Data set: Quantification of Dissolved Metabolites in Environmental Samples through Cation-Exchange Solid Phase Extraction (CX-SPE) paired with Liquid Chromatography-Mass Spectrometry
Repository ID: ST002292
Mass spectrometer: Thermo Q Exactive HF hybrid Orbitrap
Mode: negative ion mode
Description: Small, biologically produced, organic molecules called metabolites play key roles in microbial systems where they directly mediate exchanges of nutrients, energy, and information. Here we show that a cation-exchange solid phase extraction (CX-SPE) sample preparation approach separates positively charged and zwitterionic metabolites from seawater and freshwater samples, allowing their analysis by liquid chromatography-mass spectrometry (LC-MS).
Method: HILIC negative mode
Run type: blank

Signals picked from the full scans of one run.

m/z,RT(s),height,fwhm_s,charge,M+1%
61.006,1165,4.2e4,14,-,-
114.935,1166,1.0e5,15,-,-
125.899,1166,5.1e4,8,-,-
146.046,1166,4.7e4,21,-,-
336.869,1166,4.6e4,42,-,-
182.967,1166,3.6e4,20,-,-
154.947,1166,3.5e4,9,-,-
124.040,1166,3.5e4,45,-,-
215.057,1167,4.0e4,16,-,-
92.013,1167,3.7e4,11,-,-
259.095,1167,3.5e4,46,-,-
96.987,1169,3.7e4,35,-,-
141.000,1170,1.6e5,104,-,-
118.941,1170,1.2e5,128,-,-
151.070,1171,4.2e4,29,-,-
139.014,1171,4.2e4,66,-,-
254.919,1171,2.1e5,386,-,-
61.027,1171,7.7e4,23,-,-
212.131,1171,5.6e4,21,-,-
225.089,1172,1.2e5,145,-,-
61.008,1172,4.0e4,36,-,-
96.032,1172,3.8e4,31,-,-
206.163,1172,3.7e4,12,-,-
159.011,1173,3.6e4,20,-,-
212.133,1174,6.5e4,21,-,-
61.116,1175,1.3e5,10,-,-
125.899,1175,5.5e4,9,-,-
212.016,1175,4.9e4,13,-,-
168.961,1175,3.7e4,35,-,-
93.019,1176,4.7e4,19,-,-
85.003,1176,4.6e4,17,-,-
158.016,1176,3.9e4,109,-,-
209.068,1176,3.7e4,20,-,-
75.993,1177,3.9e4,51,-,-
276.901,1178,6.2e4,44,-,-
282.111,1178,4.4e4,13,-,-
269.116,1178,3.8e4,12,-,-
352.884,1178,3.6e4,10,-,-
96.969,1179,9.2e4,184,-,-
267.101,1179,4.8e4,17,-,-
253.085,1179,4.4e4,58,-,-
258.100,1179,4.0e4,12,-,-
103.029,1179,3.7e4,7,-,-
221.068,1179,3.6e4,14,-,-
128.046,1179,3.5e4,18,-,-
123.019,1180,1.4e5,35,-,-
108.056,1180,1.3e5,18,-,-
150.050,1180,3.8e4,11,-,-
61.002,1181,1.9e5,8,-,-
234.100,1181,4.2e4,41,-,-
215.068,1181,4.1e4,83,-,-
274.919,1181,4.1e4,19,-,-
114.935,1182,9.0e4,11,-,-
339.905,1182,4.2e4,10,-,-
82.960,1182,3.8e4,21,-,-
83.032,1182,3.5e4,42,-,-
376.861,1183,5.3e4,10,-,-
179.093,1183,4.2e4,18,-,-
61.116,1184,1.5e5,20,-,-
212.134,1185,5.5e4,16,-,-
61.996,1186,2.7e5,6,-,-
79.029,1186,1.1e5,40,-,-
117.020,1186,1.1e5,6,-,-
187.073,1186,5.1e4,14,-,-
170.996,1186,4.3e4,9,-,-
110.071,1186,4.3e4,45,-,-
181.052,1186,3.7e4,40,-,-
61.010,1189,3.9e4,14,-,-
114.935,1190,8.5e4,17,-,-
231.089,1190,4.7e4,40,-,-
329.925,1190,3.9e4,17,-,-
332.909,1190,3.5e4,5,-,-
61.027,1192,6.2e4,17,-,-
206.163,1192,4.7e4,19,-,-
149.071,1193,4.6e4,50,-,-
85.003,1193,3.9e4,37,-,-
198.078,1194,2.1e5,169,-,-
191.094,1194,1.2e5,117,-,-
137.046,1194,1.0e5,46,-,-
218.105,1194,6.0e4,60,-,-
112.051,1194,5.7e4,31,-,-
187.073,1194,4.8e4,16,-,-
126.066,1194,4.5e4,35,-,-
209.068,1194,4.3e4,7,-,-
229.073,1194,4.2e4,12,-,-
95.996,1194,3.6e4,20,-,-
103.029,1194,3.6e4,11,-,-
199.062,1195,9.9e4,19,-,-
174.030,1195,3.6e4,21,-,-
271.095,1195,3.5e4,12,-,-
234.917,1196,3.9e4,14,-,-
376.861,1197,4.3e4,31,-,-
194.906,1197,3.6e4,20,-,-
146.047,1198,4.9e4,21,-,-
82.960,1198,4.0e4,33,-,-
190.081,1198,3.6e4,13,-,-
139.051,1199,1.6e5,105,-,-
85.040,1199,1.5e5,102,-,-
141.000,1199,1.5e5,61,-,-
133.059,1199,1.5e5,102,-,-
